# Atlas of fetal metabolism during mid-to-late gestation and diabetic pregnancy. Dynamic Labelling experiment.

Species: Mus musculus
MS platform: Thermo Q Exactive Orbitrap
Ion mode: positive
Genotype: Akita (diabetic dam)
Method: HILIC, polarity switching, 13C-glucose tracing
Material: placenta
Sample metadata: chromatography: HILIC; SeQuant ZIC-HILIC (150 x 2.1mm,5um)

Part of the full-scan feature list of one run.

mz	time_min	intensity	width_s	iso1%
139.0498	7.60	1.1e4	162	-
315.1571	7.60	1.1e4	13	-
284.0025	7.60	1.1e4	19	-
184.2723	7.60	8.4e3	16	-
166.0856	7.60	8.0e3	22	-
425.1070	7.60	7.3e3	13	-
178.0082	7.65	9.1e4	29	19
374.0943	7.65	8.9e4	19	12
199.9902	7.65	4.3e4	16	-
383.0552	7.65	2.5e4	20	-
128.0704	7.65	2.1e4	59	-
338.1806	7.65	2.1e4	16	-
673.3478	7.65	1.8e4	19	-
482.1957	7.65	1.6e4	13	-
164.0912	7.65	1.5e4	16	-
381.1491	7.65	1.4e4	16	-
504.1772	7.65	1.4e4	16	-
160.0965	7.65	1.1e4	86	-
96.0891	7.65	9.5e3	158	-
191.1273	7.65	9.0e3	254	-
183.1010	7.65	5.5e3	26	-
358.1206	7.71	8.8e4	19	-
101.0599	7.71	8.5e4	16	-
276.1179	7.71	8.0e4	23	-
195.0021	7.71	4.9e4	19	-
260.0731	7.71	4.6e4	19	-
272.1707	7.71	3.0e4	36	-
216.9839	7.71	2.7e4	16	-
112.1081	7.71	2.3e4	66	-
276.0469	7.71	2.2e4	19	-
161.1281	7.71	1.8e4	16	-
205.0813	7.71	1.8e4	26	-
268.0290	7.71	1.7e4	29	-
310.1121	7.71	1.3e4	23	-
335.0621	7.71	1.1e4	13	-
136.0754	7.71	9.5e3	128	-
116.0706	7.76	9.0e4	49	-
241.0303	7.76	6.1e4	26	-
115.0866	7.76	5.7e4	19	-
114.0549	7.76	4.2e4	19	-
238.0912	7.76	3.5e4	19	-
409.1710	7.76	2.2e4	16	-
220.0662	7.76	1.8e4	13	-
255.0635	7.76	1.7e4	20	-
361.1816	7.76	1.7e4	19	-
130.0973	7.76	1.6e4	13	-
141.0655	7.76	1.6e4	19	-
162.0862	7.76	1.3e4	13	-
263.0122	7.76	1.1e4	19	-
160.0731	7.76	1.0e4	13	-
280.2624	7.76	8.7e3	89	-
234.9169	7.76	8.7e3	13	-
445.1630	7.81	5.0e4	33	15
190.0251	7.81	4.5e4	13	-
191.0657	7.81	3.4e4	23	-
135.0220	7.81	2.6e4	13	-
133.0969	7.81	2.5e4	13	-
116.1434	7.81	2.4e4	20	-
205.9992	7.81	2.3e4	13	-
582.0581	7.81	2.1e4	16	-
329.1919	7.81	1.8e4	13	-
270.0995	7.81	1.7e4	16	-
177.0998	7.81	1.6e4	13	-
401.1119	7.81	1.6e4	13	-
145.0604	7.81	1.4e4	27	-
87.0794	7.81	1.4e4	13	-
70.0656	7.81	1.3e4	16	-
308.0629	7.81	1.3e4	13	-
555.0576	7.81	1.3e4	13	-
431.0707	7.81	9.4e3	13	-
110.0965	7.81	6.9e3	220	-
533.0762	7.87	7.8e4	16	17
203.1132	7.87	6.2e4	16	-
264.0383	7.87	4.5e4	20	-
175.1074	7.87	4.4e4	16	-
282.1172	7.87	3.7e4	20	-
378.0696	7.87	3.4e4	20	-
527.0680	7.87	3.2e4	13	-
193.0941	7.87	3.0e4	33	-
363.1350	7.87	2.7e4	16	-
245.0603	7.87	2.3e4	20	-
360.0593	7.87	2.1e4	17	-
549.0502	7.87	1.7e4	13	-
144.9927	7.87	1.7e4	37	-
249.0624	7.87	8.4e3	16	-
113.1133	7.87	6.6e3	33	-
76.0397	7.92	9.0e4	17	-
97.0287	7.92	8.6e4	24	-
276.1655	7.92	6.3e4	33	-
347.0236	7.92	5.2e4	17	-
72.0813	7.92	4.0e4	62	-
100.0507	7.92	3.5e4	14	-
189.0975	7.92	3.4e4	17	-
134.0809	7.92	2.9e4	20	-
213.0151	7.92	2.9e4	20	-
140.0104	7.92	2.7e4	40	-
584.1561	7.92	2.6e4	33	-
304.0992	7.92	2.5e4	13	-
546.2004	7.92	1.7e4	36	-
369.0055	7.92	1.7e4	14	-
244.1647	7.92	1.5e4	46	-
176.0661	7.92	1.4e4	20	-
324.0442	7.92	1.3e4	36	-
374.1194	7.92	1.1e4	20	-
332.1553	7.92	7.9e3	14	-
105.0700	7.92	6.3e3	30	-
652.0501	7.98	7.6e4	17	-
450.1561	7.98	5.4e4	17	-
284.0520	7.98	4.8e4	20	-
229.0873	7.98	3.0e4	17	-
112.1153	7.98	2.3e4	137	-
263.0728	7.98	2.1e4	36	-
214.9687	7.98	2.0e4	14	-
171.0048	7.98	1.9e4	20	-
269.0758	7.98	1.8e4	14	-
158.0808	7.98	1.2e4	189	-
124.0391	7.98	1.1e4	233	-
216.0137	7.98	9.0e3	17	-
405.0078	8.04	7.4e4	20	13
144.0652	8.04	7.1e4	20	-
217.0811	8.04	5.8e4	20	-
315.0785	8.04	4.9e4	37	-
168.0651	8.04	4.8e4	23	-
576.1908	8.04	4.2e4	27	27
674.0320	8.04	3.2e4	14	-
646.0417	8.04	2.7e4	14	-
112.1161	8.04	2.4e4	199	-
246.0788	8.04	2.3e4	20	-
126.0548	8.04	2.3e4	23	-
239.0309	8.04	2.3e4	17	-
614.1062	8.04	2.0e4	17	-
637.1338	8.04	2.0e4	13	-
422.0342	8.04	1.9e4	17	-
426.9893	8.04	1.9e4	17	-
123.0439	8.04	1.8e4	17	-
207.0964	8.04	1.4e4	13	-
306.0474	8.04	1.4e4	20	-
257.0735	8.04	1.3e4	17	-
625.1128	8.04	1.1e4	14	-
96.0446	8.04	9.8e3	27	-
112.1174	8.04	9.3e3	158	-
213.1592	8.04	8.3e3	43	-
111.0442	8.04	8.2e3	125	-
157.0968	8.04	7.3e3	247	-
198.1122	8.04	6.2e3	14	-
615.1521	8.09	8.4e4	17	22
248.1595	8.09	5.0e4	20	-
284.1707	8.09	4.7e4	17	-
235.0915	8.09	4.6e4	23	-
293.0832	8.09	4.4e4	17	-
207.9717	8.09	4.2e4	20	-
212.0834	8.09	4.0e4	62	-
771.0866	8.09	3.7e4	13	-
262.1024	8.09	2.5e4	27	-
371.1240	8.09	2.4e4	24	-
89.1076	8.09	1.3e4	59	-
242.0780	8.09	1.2e4	14	-
387.0982	8.09	1.1e4	20	-
572.0652	8.09	8.4e3	13	-
121.9660	8.09	7.7e3	247	-
325.1116	8.15	8.4e4	30	15
172.0712	8.15	7.5e4	17	-
749.1051	8.15	7.0e4	17	22
102.0552	8.15	6.7e4	30	-
164.0735	8.15	4.2e4	13	-
124.9374	8.15	2.7e4	50	-
163.0601	8.15	2.6e4	33	-
212.0799	8.15	2.2e4	30	-
546.0264	8.15	2.1e4	13	-
342.1380	8.15	1.5e4	24	-
85.0288	8.15	1.5e4	37	-
112.0757	8.15	9.3e3	74	-
167.9794	8.15	9.1e3	20	-
277.0942	8.15	8.6e3	17	-
228.1226	8.15	6.6e3	24	-
450.0168	8.20	7.4e4	20	13
179.9818	8.20	5.6e4	20	-
182.0573	8.20	5.5e4	13	-
130.1588	8.20	5.5e4	27	-
348.9898	8.20	2.7e4	20	-
231.0258	8.20	2.7e4	20	-
201.9638	8.20	2.4e4	30	-
264.0889	8.20	2.4e4	16	-
290.1448	8.20	2.2e4	16	-
591.0356	8.20	2.2e4	13	-
180.0865	8.20	2.1e4	27	-
133.0493	8.20	1.7e4	20	-
314.1221	8.20	1.7e4	13	-
364.9928	8.20	1.5e4	13	-
484.1402	8.20	1.4e4	16	-
375.0945	8.20	1.0e4	23	-
241.9850	8.20	1.0e4	23	-
137.0648	8.20	9.6e3	43	-
212.1120	8.20	9.2e3	43	-
471.9984	8.20	7.2e3	13	-
120.0235	8.20	5.9e3	27	-
103.9557	8.20	4.9e3	74	-
223.0739	8.26	7.4e4	16	-
569.0535	8.26	6.8e4	16	-
327.0078	8.26	6.8e4	26	-
424.0627	8.26	5.9e4	16	-
212.1050	8.26	5.4e4	30	-
446.0446	8.26	4.5e4	20	-
205.0345	8.26	4.0e4	20	-
161.9923	8.26	3.6e4	20	-
262.1385	8.26	3.1e4	16	-
468.0268	8.26	2.2e4	20	-
343.0107	8.26	2.0e4	20	-
587.0629	8.26	1.7e4	13	-
710.0721	8.26	1.5e4	13	-
565.0809	8.26	1.5e4	13	-
143.0232	8.26	1.5e4	20	-
799.3181	8.26	1.4e4	43	-
488.0009	8.26	1.3e4	13	-
732.0527	8.26	1.2e4	13	-
423.1810	8.26	1.1e4	59	-
342.9819	8.26	9.8e3	13	-
353.1128	8.31	8.1e4	20	-
639.1214	8.31	4.6e4	16	-
220.0030	8.31	4.3e4	20	-
213.0937	8.31	4.3e4	89	-
148.0713	8.31	3.8e4	13	-
245.0734	8.31	3.1e4	13	-
304.1603	8.31	2.9e4	16	-
221.0763	8.31	2.5e4	20	-
230.1857	8.31	2.2e4	13	-
205.0814	8.31	1.7e4	16	-
420.1609	8.31	1.4e4	20	-
444.9588	8.31	1.4e4	13	-
133.0605	8.31	1.2e4	37	-
320.2170	8.31	1.2e4	13	-
559.1557	8.31	1.2e4	23	-
248.0869	8.31	1.1e4	20	-
976.6077	8.31	7.3e3	33	-
339.3437	8.31	6.1e3	201	-
175.0821	8.36	7.1e4	16	-
137.0455	8.36	4.9e4	20	-
253.0075	8.36	4.8e4	26	-
268.1018	8.36	4.0e4	16	-
732.2907	8.36	3.0e4	27	100
179.0481	8.36	2.2e4	40	-
878.5491	8.36	1.7e4	33	-
275.1702	8.36	1.7e4	16	-
357.0542	8.36	1.6e4	13	-
976.2762	8.36	1.4e4	36	-
798.5896	8.36	1.2e4	16	-
976.0549	8.36	1.1e4	33	-
879.0488	8.36	8.6e3	40	-
333.0850	8.36	6.8e3	23	-
305.9479	8.42	2.3e4	30	-
799.2267	8.42	2.1e4	40	-
878.7481	8.42	2.1e4	40	-
283.9662	8.42	2.0e4	23	-
349.0530	8.42	1.9e4	16	-
878.8493	8.42	1.7e4	23	-
321.9507	8.42	1.0e4	23	-
468.1192	8.42	7.4e3	13	-
88.0396	8.42	7.1e3	57	-
360.1276	8.42	6.9e3	13	-
299.9690	8.42	6.9e3	13	-
293.0967	8.48	6.3e4	20	-
372.1887	8.48	4.7e4	30	-
732.3742	8.48	3.5e4	36	-
798.7716	8.48	3.5e4	43	-
152.0702	8.48	3.2e4	23	-
110.0602	8.48	2.7e4	23	-
799.1361	8.48	2.6e4	36	-
732.4573	8.48	2.6e4	36	67
298.1360	8.48	2.3e4	13	-
191.0657	8.48	1.7e4	17	-
337.1517	8.48	1.5e4	27	-
878.4469	8.48	1.5e4	20	96
401.9164	8.48	1.4e4	13	-
748.2949	8.48	1.4e4	13	-
151.0693	8.48	1.1e4	17	-
198.0756	8.48	9.4e3	17	-
423.8983	8.48	8.9e3	20	-
156.1379	8.48	5.2e3	268	-
338.0749	8.53	8.6e4	17	-
798.9540	8.53	5.0e4	40	-
145.0492	8.53	5.0e4	37	-
147.1124	8.53	3.6e4	20	-
234.1438	8.53	2.1e4	30	-
380.8563	8.53	1.9e4	20	-
246.0357	8.53	1.9e4	20	-
286.0280	8.53	1.8e4	20	-
732.2071	8.53	1.8e4	36	143
99.0442	8.53	1.6e4	23	-
112.0386	8.53	1.5e4	17	-
743.2120	8.53	1.5e4	37	-
176.9611	8.53	1.3e4	20	-
743.1296	8.53	1.2e4	53	-
891.5547	8.53	1.0e4	40	-
799.4085	8.53	9.7e3	30	-
278.8797	8.53	9.0e3	27	-
249.0457	8.53	8.2e3	27	-
213.1226	8.53	8.0e3	30	-
371.1854	8.53	7.9e3	20	-
283.0178	8.59	7.8e4	23	14
109.0285	8.59	6.3e4	20	13
144.9818	8.59	5.4e4	216	-
798.8624	8.59	5.0e4	20	-
562.1524	8.59	4.9e4	20	22
262.9059	8.59	4.3e4	34	-
293.0833	8.59	2.6e4	17	-
798.6802	8.59	2.3e4	43	-
810.4118	8.59	1.5e4	40	-
810.7775	8.59	1.4e4	36	-
743.0442	8.59	1.4e4	36	-
732.7084	8.59	1.4e4	40	-
382.8641	8.59	1.4e4	27	-
158.9217	8.59	1.3e4	27	-
810.9575	8.59	1.2e4	47	-
482.1958	8.59	1.1e4	14	-
742.9612	8.59	9.9e3	24	82
584.1341	8.59	9.7e3	14	-
393.1180	8.59	9.5e3	53	-
289.0378	8.59	9.0e3	17	-
811.0508	8.59	8.3e3	23	-
402.8380	8.59	6.3e3	17	-
97.0398	8.59	5.1e3	79	-
346.0396	8.64	5.9e4	17	-
799.0447	8.64	4.5e4	33	-
377.1441	8.64	3.9e4	33	-
810.5958	8.64	3.1e4	40	-
810.5033	8.64	2.3e4	27	-
289.1608	8.64	2.0e4	13	-
178.9921	8.64	1.6e4	17	-
469.0478	8.64	1.5e4	13	-
810.8682	8.64	1.3e4	40	-
976.3879	8.64	1.3e4	20	-
300.8904	8.64	1.3e4	40	-
83.0859	8.64	1.2e4	110	-
891.4550	8.64	1.1e4	23	-
115.0486	8.64	9.5e3	17	-
244.0289	8.64	9.1e3	30	-
207.0047	8.64	8.9e3	14	-
225.0148	8.64	8.2e3	20	-
244.8953	8.64	7.5e3	37	-
322.8721	8.64	7.5e3	30	-
376.1408	8.64	7.3e3	20	-
424.9578	8.64	7.2e3	14	-
975.9387	8.64	5.5e3	23	-
121.0282	8.64	4.0e3	23	-
138.0658	8.64	3.7e3	37	-
204.1337	8.70	4.2e4	17	-
631.1469	8.70	3.3e4	17	22
810.6858	8.70	2.1e4	36	-
285.1199	8.70	1.0e4	27	-
220.0572	8.70	1.0e4	20	-
256.0741	8.70	1.0e4	20	-
653.1283	8.70	9.7e3	13	-
732.8749	8.70	9.7e3	30	-
891.6541	8.70	9.7e3	27	-
646.1923	8.70	5.0e3	17	-
219.0046	8.75	6.2e4	20	22
506.0965	8.75	5.2e4	17	20
273.0358	8.75	4.1e4	24	24
313.0282	8.75	2.5e4	17	-
290.1448	8.75	2.5e4	13	-
237.0149	8.75	1.7e4	17	-
116.1434	8.75	1.4e4	24	-
810.3222	8.75	1.2e4	30	-
284.8877	8.75	1.2e4	38	-
140.9944	8.75	9.6e3	13	-
354.0345	8.75	7.2e3	51	-
243.0256	8.81	8.1e4	37	-
261.1201	8.81	3.0e4	89	-
244.0782	8.81	1.7e4	14	-
180.9035	8.81	1.4e4	65	-
708.2526	8.81	1.2e4	31	-
181.0078	8.81	1.1e4	20	-
335.0099	8.81	9.0e3	17	-
139.0387	8.81	7.3e3	17	-
164.9296	8.86	7.6e4	76	-
262.1500	8.86	5.6e4	14	-
220.9245	8.86	2.0e4	72	-
85.0288	8.86	1.5e4	31	-
647.1148	8.86	1.3e4	24	-
319.1600	8.86	8.9e3	21	-
406.2011	8.86	5.5e3	245	-
340.8821	8.86	4.9e3	59	-
487.1636	8.93	4.0e4	24	24
353.1329	8.93	2.4e4	14	-
338.1431	8.93	1.3e4	41	-
428.0777	8.93	1.3e4	14	-
303.0462	8.93	1.0e4	28	-
505.1740	8.93	9.7e3	24	-
286.9892	8.93	9.5e3	17	-
426.1601	8.93	8.7e3	20	-
265.0074	8.93	7.9e3	34	-
549.1376	8.93	6.7e3	17	-
342.1381	8.93	6.3e3	17	-
114.1277	8.93	4.9e3	45	-
129.1384	8.93	4.8e3	52	-
112.1188	8.93	4.2e3	58	-
228.1225	8.93	4.0e3	17	-
306.8696	8.93	3.8e3	20	-
584.0865	8.98	6.4e4	20	22
589.0420	8.98	5.0e4	20	23
